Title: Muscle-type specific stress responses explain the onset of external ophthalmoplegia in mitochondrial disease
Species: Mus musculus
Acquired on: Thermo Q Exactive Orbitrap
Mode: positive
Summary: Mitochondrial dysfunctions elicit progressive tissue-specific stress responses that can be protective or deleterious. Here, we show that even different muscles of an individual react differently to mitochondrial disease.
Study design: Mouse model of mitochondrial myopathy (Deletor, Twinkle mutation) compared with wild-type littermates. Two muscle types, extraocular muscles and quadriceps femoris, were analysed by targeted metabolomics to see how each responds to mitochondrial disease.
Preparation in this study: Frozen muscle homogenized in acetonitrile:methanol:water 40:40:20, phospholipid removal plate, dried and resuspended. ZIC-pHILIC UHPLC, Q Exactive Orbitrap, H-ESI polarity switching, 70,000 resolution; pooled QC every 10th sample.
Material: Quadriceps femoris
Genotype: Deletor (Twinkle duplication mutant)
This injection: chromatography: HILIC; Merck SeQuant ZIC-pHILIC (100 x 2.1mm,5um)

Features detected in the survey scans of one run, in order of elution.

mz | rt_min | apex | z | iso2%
81.045 | 0.14 | 5.8e5 | - | -
114.066 | 0.35 | 1.6e6 | - | -
81.045 | 0.35 | 6.5e5 | - | -
81.045 | 0.51 | 6.5e5 | - | -
81.045 | 0.71 | 6.6e5 | - | -
118.086 | 0.85 | 2.1e6 | - | -
104.071 | 1.07 | 1.4e6 | - | -
81.045 | 1.07 | 6.1e5 | - | -
146.981 | 1.21 | 8.5e4 | - | -
81.045 | 1.23 | 6.4e5 | - | -
61.040 | 1.23 | 6.2e5 | - | -
139.123 | 1.23 | 4.0e5 | - | -
144.982 | 1.23 | 1.6e5 | - | -
167.107 | 1.23 | 8.8e4 | - | -
114.066 | 1.31 | 1.3e6 | - | -
70.065 | 1.33 | 3.1e5 | - | -
123.055 | 1.41 | 6.0e5 | - | -
74.071 | 1.45 | 1.9e5 | - | -
81.045 | 1.47 | 6.0e5 | - | -
61.040 | 1.47 | 5.9e5 | - | -
212.033 | 1.47 | 8.4e4 | - | -
256.166 | 1.51 | 1.3e5 | 1 | -
193.134 | 1.53 | 1.7e5 | - | -
313.176 | 1.53 | 1.1e5 | - | -
261.121 | 1.53 | 1.0e5 | - | -
114.066 | 1.61 | 1.3e6 | - | -
384.582 | 1.71 | 1.0e5 | - | -
426.322 | 1.71 | 8.7e4 | - | -
472.437 | 1.71 | 8.2e4 | - | -
290.189 | 1.73 | 8.2e5 | 3 | -
323.863 | 1.73 | 1.1e5 | - | -
320.951 | 1.73 | 9.0e4 | - | -
666.369 | 1.75 | 6.1e5 | 1 | -
350.207 | 1.75 | 5.9e5 | 2 | -
412.306 | 1.75 | 3.2e5 | - | -
742.500 | 1.75 | 2.5e5 | 1 | -
324.621 | 1.75 | 2.3e5 | - | -
332.185 | 1.75 | 2.0e5 | - | -
427.379 | 1.75 | 1.7e5 | - | -
324.822 | 1.75 | 1.7e5 | - | -
492.324 | 1.75 | 1.3e5 | - | -
456.794 | 1.75 | 1.1e5 | - | -
540.427 | 1.77 | 1.4e6 | 1 | -
294.861 | 1.77 | 1.1e6 | 3 | -
362.987 | 1.77 | 1.0e6 | 2 | -
263.685 | 1.77 | 6.9e5 | 2 | -
292.192 | 1.77 | 6.0e5 | - | -
434.780 | 1.77 | 5.0e5 | 2 | -
568.458 | 1.77 | 4.5e5 | 1 | -
290.792 | 1.77 | 3.4e5 | - | -
347.227 | 1.77 | 3.0e5 | - | -
391.495 | 1.77 | 2.9e5 | 2 | -
391.746 | 1.77 | 2.4e5 | - | -
416.374 | 1.77 | 2.2e5 | - | -
347.628 | 1.77 | 2.0e5 | - | -
324.420 | 1.77 | 2.0e5 | - | -
682.364 | 1.77 | 2.0e5 | - | -
484.316 | 1.77 | 2.0e5 | - | -
320.701 | 1.77 | 1.7e5 | - | -
370.234 | 1.77 | 1.5e5 | - | -
444.405 | 1.77 | 1.4e5 | - | -
413.363 | 1.77 | 1.3e5 | - | -
427.933 | 1.77 | 1.1e5 | - | -
336.887 | 1.77 | 1.1e5 | - | -
351.244 | 1.79 | 1.4e6 | 3 | -
654.332 | 1.79 | 1.2e6 | 1 | -
363.238 | 1.79 | 8.9e5 | - | -
801.553 | 1.79 | 8.3e5 | 1 | 16
292.443 | 1.79 | 4.6e5 | - | -
680.480 | 1.79 | 4.2e5 | 1 | -
263.935 | 1.79 | 3.8e5 | - | -
347.427 | 1.79 | 3.5e5 | - | -
362.298 | 1.79 | 3.2e5 | 2 | -
405.274 | 1.79 | 3.0e5 | - | -
534.286 | 1.79 | 3.0e5 | - | -
427.265 | 1.79 | 2.9e5 | - | -
267.785 | 1.79 | 2.7e5 | - | -
399.347 | 1.79 | 2.4e5 | - | -
290.992 | 1.79 | 1.5e5 | - | -
304.865 | 1.79 | 1.4e5 | - | -
404.064 | 1.79 | 1.4e5 | - | -
369.337 | 1.79 | 1.3e5 | - | -
416.338 | 1.79 | 1.0e5 | - | -
357.215 | 1.81 | 2.0e6 | 2 | -
256.851 | 1.81 | 1.6e6 | 3 | -
441.788 | 1.81 | 1.6e6 | 2 | -
536.166 | 1.81 | 1.4e6 | 1 | 35
334.479 | 1.81 | 1.1e6 | 2 | -
389.254 | 1.81 | 1.1e6 | 3 | -
383.400 | 1.81 | 8.8e5 | 1 | -
334.730 | 1.81 | 6.3e5 | - | -
322.212 | 1.81 | 5.2e5 | 2 | -
445.636 | 1.81 | 5.1e5 | 3 | -
372.220 | 1.81 | 4.0e5 | 2 | -
379.228 | 1.81 | 2.8e5 | 2 | -
414.357 | 1.81 | 2.5e5 | - | -
498.804 | 1.81 | 2.1e5 | - | -
448.306 | 1.81 | 1.6e5 | - | -
397.332 | 1.81 | 1.4e5 | - | -
425.775 | 1.81 | 1.4e5 | - | -
79.384 | 1.81 | 1.3e5 | - | -
506.254 | 1.83 | 1.8e6 | 1 | -
391.284 | 1.83 | 1.0e6 | 1 | -
502.317 | 1.83 | 9.4e5 | 1 | -
621.308 | 1.83 | 6.5e5 | 1 | -
462.322 | 1.83 | 5.2e5 | 1 | -
483.647 | 1.83 | 5.2e5 | 3 | -
482.405 | 1.83 | 4.7e5 | - | -
526.362 | 1.83 | 3.4e5 | - | -
421.310 | 1.83 | 3.2e5 | - | -
388.342 | 1.83 | 3.2e5 | - | -
363.253 | 1.83 | 3.1e5 | - | -
355.321 | 1.83 | 3.1e5 | - | -
730.464 | 1.83 | 2.7e5 | - | -
331.304 | 1.83 | 2.7e5 | - | -
570.458 | 1.83 | 2.6e5 | - | -
365.212 | 1.83 | 2.3e5 | - | -
510.319 | 1.83 | 2.2e5 | - | -
419.316 | 1.83 | 2.1e5 | - | -
391.780 | 1.83 | 2.1e5 | - | -
383.316 | 1.83 | 2.0e5 | - | -
511.304 | 1.83 | 1.8e5 | - | -
713.422 | 1.83 | 1.5e5 | - | -
403.233 | 1.83 | 1.3e5 | - | -
327.290 | 1.85 | 1.5e6 | - | -
599.391 | 1.85 | 1.1e6 | - | -
440.410 | 1.85 | 8.2e5 | - | -
404.283 | 1.85 | 6.1e5 | - | -
371.316 | 1.85 | 5.1e5 | - | -
341.305 | 1.85 | 4.2e5 | - | -
433.782 | 1.85 | 3.8e5 | - | -
526.431 | 1.85 | 3.8e5 | - | -
321.316 | 1.85 | 3.3e5 | - | -
265.253 | 1.85 | 2.8e5 | - | -
419.775 | 1.85 | 2.2e5 | - | -
400.342 | 1.85 | 2.1e5 | - | -
299.244 | 1.85 | 2.1e5 | - | -
374.327 | 1.85 | 1.6e5 | - | -
675.677 | 1.87 | 1.9e6 | 1 | -
489.227 | 1.87 | 7.7e5 | 1 | -
636.593 | 1.87 | 7.1e5 | 1 | -
334.311 | 1.87 | 6.6e5 | - | -
485.289 | 1.87 | 4.7e5 | - | -
325.140 | 1.87 | 4.6e5 | - | -
372.311 | 1.87 | 4.3e5 | - | -
434.033 | 1.87 | 3.5e5 | - | -
482.324 | 1.87 | 3.4e5 | - | -
509.288 | 1.87 | 3.3e5 | - | -
235.242 | 1.87 | 3.1e5 | - | -
286.246 | 1.87 | 3.1e5 | - | -
263.237 | 1.89 | 1.8e6 | 1 | -
253.253 | 1.89 | 1.7e6 | 1 | -
283.263 | 1.89 | 1.4e6 | 1 | -
399.251 | 1.89 | 9.8e5 | 1 | -
444.332 | 1.89 | 6.5e5 | - | -
339.290 | 1.89 | 4.4e5 | - | -
318.301 | 1.89 | 4.3e5 | - | -
585.376 | 1.89 | 3.7e5 | - | -
405.524 | 1.89 | 3.0e5 | - | -
366.373 | 1.89 | 2.4e5 | - | -
311.258 | 1.91 | 1.6e6 | 1 | -
390.312 | 1.91 | 1.5e6 | 1 | 36
358.295 | 1.91 | 1.2e6 | 1 | -
330.300 | 1.91 | 1.1e6 | - | -
302.269 | 1.91 | 8.8e5 | - | -
390.323 | 1.91 | 7.3e5 | - | -
420.332 | 1.91 | 6.2e5 | - | -
245.226 | 1.91 | 5.8e5 | - | -
359.316 | 1.91 | 5.7e5 | - | -
360.311 | 1.91 | 5.7e5 | - | -
438.379 | 1.91 | 5.6e5 | - | -
325.274 | 1.91 | 5.0e5 | - | -
386.326 | 1.91 | 4.8e5 | - | -
446.348 | 1.91 | 4.7e5 | - | -
357.300 | 1.91 | 4.2e5 | - | -
345.243 | 1.91 | 4.0e5 | - | -
343.199 | 1.91 | 4.0e5 | - | -
378.265 | 1.91 | 3.5e5 | - | -
526.314 | 1.91 | 3.1e5 | - | -
369.300 | 1.91 | 2.6e5 | - | -
468.390 | 1.91 | 2.5e5 | - | -
277.216 | 1.93 | 2.0e6 | 1 | -
310.311 | 1.93 | 1.9e6 | 1 | -
285.243 | 1.93 | 1.8e6 | - | -
314.269 | 1.93 | 1.7e6 | 1 | -
323.222 | 1.93 | 1.5e6 | - | -
307.227 | 1.93 | 1.5e6 | - | -
309.243 | 1.93 | 1.4e6 | - | -
329.269 | 1.93 | 1.3e6 | - | -
344.280 | 1.93 | 1.0e6 | 1 | -
327.253 | 1.93 | 1.0e6 | - | -
376.342 | 1.93 | 9.6e5 | - | -
332.280 | 1.93 | 9.0e5 | - | -
323.258 | 1.93 | 8.3e5 | - | -
346.295 | 1.93 | 8.3e5 | - | -
355.284 | 1.93 | 7.5e5 | - | -
341.269 | 1.93 | 7.0e5 | - | -
105.070 | 1.93 | 6.8e5 | - | -
600.394 | 1.93 | 5.4e5 | - | -
343.285 | 1.93 | 4.9e5 | - | -
